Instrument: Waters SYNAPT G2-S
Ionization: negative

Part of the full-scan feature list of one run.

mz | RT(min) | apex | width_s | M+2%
465.838 | 0.37 | 4.9e2 | 28 | -
164.927 | 0.57 | 1.0e3 | 15 | -
306.911 | 0.62 | 1.1e3 | 15 | -
170.884 | 0.76 | 1.2e3 | 24 | -
115.003 | 0.85 | 1.0e3 | 17 | -
119.035 | 0.85 | 1.0e3 | 29 | -
190.965 | 0.91 | 7.0e2 | 24 | -
484.838 | 0.91 | 4.5e2 | 25 | -
245.943 | 0.91 | 3.6e2 | 32 | -
301.969 | 0.99 | 1.2e3 | 15 | -
222.921 | 0.99 | 1.1e3 | 12 | -
151.887 | 0.99 | 8.7e2 | 15 | -
168.889 | 0.99 | 7.2e2 | 20 | -
152.894 | 0.99 | 5.5e2 | 17 | -
212.999 | 1.04 | 1.2e3 | 25 | -
552.086 | 1.04 | 9.4e2 | 20 | -
292.955 | 1.04 | 8.6e2 | 25 | -
289.932 | 1.04 | 8.0e2 | 20 | -
584.902 | 1.04 | 5.8e2 | 17 | -
350.916 | 1.04 | 5.2e2 | 20 | -
467.886 | 1.04 | 3.4e2 | 17 | -
354.927 | 1.10 | 1.2e3 | 28 | -
408.994 | 1.10 | 9.3e2 | 15 | -
160.060 | 1.10 | 8.1e2 | 32 | -
358.000 | 1.10 | 3.2e2 | 28 | -
382.093 | 1.18 | 1.1e3 | 20 | -
270.955 | 1.18 | 7.1e2 | 25 | -
206.959 | 1.18 | 6.7e2 | 24 | -
364.020 | 1.18 | 6.5e2 | 16 | -
296.959 | 1.18 | 4.6e2 | 28 | -
248.898 | 1.18 | 4.5e2 | 36 | -
187.023 | 1.18 | 4.5e2 | 21 | -
157.013 | 1.24 | 1.2e3 | 21 | -
245.112 | 1.24 | 1.2e3 | 16 | -
267.093 | 1.24 | 1.2e3 | 16 | -
336.017 | 1.24 | 9.6e2 | 28 | -
327.080 | 1.24 | 4.7e2 | 16 | -
186.992 | 1.24 | 4.1e2 | 25 | -
373.167 | 1.24 | 3.1e2 | 20 | -
364.158 | 1.32 | 1.3e3 | 49 | -
222.998 | 1.32 | 5.4e2 | 28 | -
146.960 | 1.32 | 4.3e2 | 45 | -
276.845 | 1.32 | 2.7e2 | 20 | -
227.103 | 1.32 | 2.5e2 | 16 | -
171.027 | 1.38 | 1.1e3 | 28 | -
186.929 | 1.38 | 9.2e2 | 32 | -
272.990 | 1.38 | 8.5e2 | 36 | -
343.064 | 1.38 | 5.6e2 | 25 | -
168.077 | 1.38 | 5.4e2 | 28 | -
183.027 | 1.38 | 5.1e2 | 16 | -
160.997 | 1.38 | 4.8e2 | 15 | -
365.043 | 1.38 | 4.7e2 | 20 | -
251.012 | 1.38 | 4.6e2 | 20 | -
130.087 | 1.46 | 1.3e3 | 15 | -
280.987 | 1.46 | 1.2e3 | 40 | -
146.025 | 1.46 | 1.1e3 | 20 | -
216.032 | 1.46 | 9.1e2 | 28 | -
249.061 | 1.46 | 8.6e2 | 36 | -
382.167 | 1.46 | 8.0e2 | 40 | -
273.092 | 1.46 | 4.4e2 | 20 | -
260.043 | 1.46 | 4.3e2 | 15 | -
168.037 | 1.46 | 4.0e2 | 23 | -
103.003 | 1.46 | 3.4e2 | 23 | -
134.060 | 1.46 | 3.1e2 | 28 | -
154.062 | 1.46 | 2.6e2 | 20 | -
158.975 | 1.46 | 2.1e2 | 23 | -
404.148 | 1.51 | 1.1e3 | 28 | -
135.031 | 1.51 | 9.0e2 | 23 | -
210.037 | 1.51 | 7.0e2 | 20 | -
212.053 | 1.51 | 6.2e2 | 15 | -
215.052 | 1.51 | 5.9e2 | 32 | -
112.986 | 1.51 | 5.5e2 | 33 | -
122.025 | 1.51 | 3.7e2 | 16 | -
136.039 | 1.51 | 3.5e2 | 25 | -
254.914 | 1.51 | 3.1e2 | 28 | -
195.912 | 1.51 | 2.8e2 | 20 | -
365.160 | 1.51 | 2.2e2 | 20 | -
145.930 | 1.57 | 8.9e2 | 28 | -
130.966 | 1.57 | 7.2e2 | 40 | -
179.055 | 1.57 | 5.0e2 | 23 | -
325.990 | 1.57 | 4.1e2 | 28 | -
271.091 | 1.65 | 1.3e3 | 25 | -
451.100 | 1.65 | 8.1e2 | 41 | -
147.044 | 1.65 | 7.3e2 | 20 | -
339.027 | 1.65 | 6.9e2 | 15 | -
317.047 | 1.65 | 6.2e2 | 23 | -
290.030 | 1.71 | 1.0e3 | 21 | -
378.098 | 1.71 | 7.4e2 | 16 | -
239.901 | 1.71 | 4.8e2 | 25 | -
101.940 | 1.71 | 2.9e2 | 28 | -
381.032 | 1.79 | 6.7e2 | 12 | -
202.070 | 1.79 | 6.6e2 | 12 | -
313.053 | 1.84 | 8.7e2 | 28 | -
115.040 | 1.84 | 6.4e2 | 21 | -
376.059 | 1.93 | 1.2e3 | 20 | -
249.006 | 1.93 | 1.0e3 | 33 | -
331.098 | 1.93 | 7.0e2 | 20 | -
204.028 | 1.98 | 1.3e3 | 16 | -
373.071 | 1.98 | 7.9e2 | 17 | -
262.072 | 1.98 | 6.7e2 | 37 | -
180.066 | 2.04 | 1.2e3 | 20 | -
433.163 | 2.04 | 1.0e3 | 44 | -
413.102 | 2.04 | 9.2e2 | 37 | -
435.179 | 2.13 | 8.0e2 | 24 | -
387.123 | 2.18 | 1.3e3 | 46 | -
461.194 | 2.18 | 8.9e2 | 79 | -
348.109 | 2.18 | 7.9e2 | 20 | -
447.180 | 2.18 | 7.8e2 | 42 | -
287.147 | 2.27 | 1.3e3 | 42 | -
417.134 | 2.27 | 1.2e3 | 57 | -
281.098 | 2.27 | 8.9e2 | 29 | -
391.155 | 2.32 | 7.2e2 | 34 | -
165.055 | 2.32 | 6.1e2 | 20 | -
349.128 | 2.41 | 7.6e2 | 29 | -
332.113 | 2.47 | 1.0e3 | 29 | -
459.179 | 2.47 | 6.4e2 | 49 | -
246.989 | 2.66 | 1.2e3 | 32 | -
451.153 | 2.74 | 5.8e2 | 49 | -
334.129 | 2.94 | 1.0e3 | 32 | -
306.953 | 2.94 | 9.4e2 | 15 | -
195.064 | 3.00 | 1.3e3 | 20 | -
188.984 | 3.00 | 3.3e2 | 24 | -
164.070 | 3.08 | 1.2e3 | 13 | -
515.201 | 3.08 | 1.1e3 | 20 | -
257.135 | 3.08 | 6.2e2 | 33 | -
245.010 | 3.14 | 8.5e2 | 17 | -
225.111 | 3.14 | 7.2e2 | 32 | -
447.179 | 3.14 | 7.0e2 | 41 | -
537.146 | 3.14 | 6.4e2 | 21 | -
230.011 | 3.14 | 3.6e2 | 41 | -
391.137 | 3.14 | 3.6e2 | 23 | -
429.131 | 3.22 | 1.3e3 | 28 | -
371.127 | 3.22 | 1.2e3 | 21 | -
513.125 | 3.22 | 1.2e3 | 28 | -
203.127 | 3.22 | 1.0e3 | 25 | -
181.086 | 3.22 | 6.2e2 | 45 | -
331.088 | 3.22 | 5.3e2 | 25 | -
445.165 | 3.28 | 1.3e3 | 33 | -
571.137 | 3.28 | 9.0e2 | 21 | -
407.131 | 3.28 | 7.0e2 | 17 | -
346.127 | 3.28 | 5.5e2 | 17 | -
471.140 | 3.28 | 4.7e2 | 21 | -
473.095 | 3.28 | 3.9e2 | 37 | -
444.187 | 3.28 | 3.8e2 | 65 | -
233.041 | 3.36 | 1.2e3 | 28 | -
185.118 | 3.36 | 7.4e2 | 28 | -
159.101 | 3.36 | 7.4e2 | 25 | -
215.126 | 3.36 | 7.3e2 | 20 | -
442.173 | 3.36 | 6.1e2 | 24 | -
318.134 | 3.36 | 5.3e2 | 37 | -
251.088 | 3.36 | 5.3e2 | 32 | -
413.140 | 3.36 | 5.1e2 | 33 | -
407.185 | 3.36 | 3.7e2 | 28 | -
629.243 | 3.36 | 3.3e2 | 25 | -
531.140 | 3.36 | 2.5e2 | 32 | -
366.057 | 3.41 | 1.1e3 | 33 | -
128.035 | 3.41 | 8.6e2 | 45 | -
199.133 | 3.41 | 8.3e2 | 43 | -
229.107 | 3.41 | 6.1e2 | 37 | -
593.184 | 3.41 | 3.5e2 | 28 | -
283.115 | 3.47 | 1.2e3 | 35 | -
497.230 | 3.47 | 1.1e3 | 25 | -
313.162 | 3.47 | 9.1e2 | 24 | -
223.096 | 3.47 | 8.0e2 | 41 | -
443.148 | 3.47 | 6.9e2 | 57 | -
103.004 | 3.47 | 5.0e2 | 33 | -
461.146 | 3.47 | 4.9e2 | 25 | -
111.008 | 3.47 | 3.9e2 | 61 | -
593.174 | 3.47 | 3.6e2 | 25 | -
283.152 | 3.55 | 1.1e3 | 20 | -
280.115 | 3.55 | 7.1e2 | 45 | -
332.113 | 3.55 | 4.4e2 | 25 | -
565.215 | 3.55 | 3.6e2 | 25 | -
285.168 | 3.61 | 7.6e2 | 43 | -
419.149 | 3.61 | 5.4e2 | 37 | -
281.100 | 3.61 | 4.1e2 | 28 | -
441.172 | 3.61 | 3.6e2 | 37 | -
455.182 | 3.69 | 1.1e3 | 28 | -
330.000 | 3.69 | 4.1e2 | 20 | -
381.115 | 3.75 | 1.1e3 | 28 | -
171.101 | 3.75 | 1.0e3 | 32 | -
403.114 | 3.75 | 3.9e2 | 41 | -
405.204 | 3.75 | 3.7e2 | 28 | -
617.092 | 3.75 | 3.3e2 | 36 | -
209.117 | 3.75 | 2.3e2 | 25 | -
392.176 | 3.83 | 1.0e3 | 25 | -
513.186 | 3.83 | 6.9e2 | 23 | -
304.910 | 3.83 | 3.7e2 | 56 | -
269.173 | 3.83 | 3.0e2 | 35 | -
229.143 | 3.88 | 1.3e3 | 20 | -
183.102 | 3.88 | 1.2e3 | 61 | -
467.145 | 3.88 | 6.0e2 | 76 | -
186.929 | 3.88 | 4.8e2 | 36 | -
475.210 | 3.88 | 2.7e2 | 32 | -
164.926 | 3.88 | 2.4e2 | 35 | -
495.102 | 3.94 | 1.3e3 | 12 | -
427.114 | 3.94 | 1.2e3 | 15 | -
469.067 | 3.94 | 1.1e3 | 33 | -
249.073 | 3.94 | 4.5e2 | 40 | -
311.147 | 3.94 | 4.2e2 | 20 | -
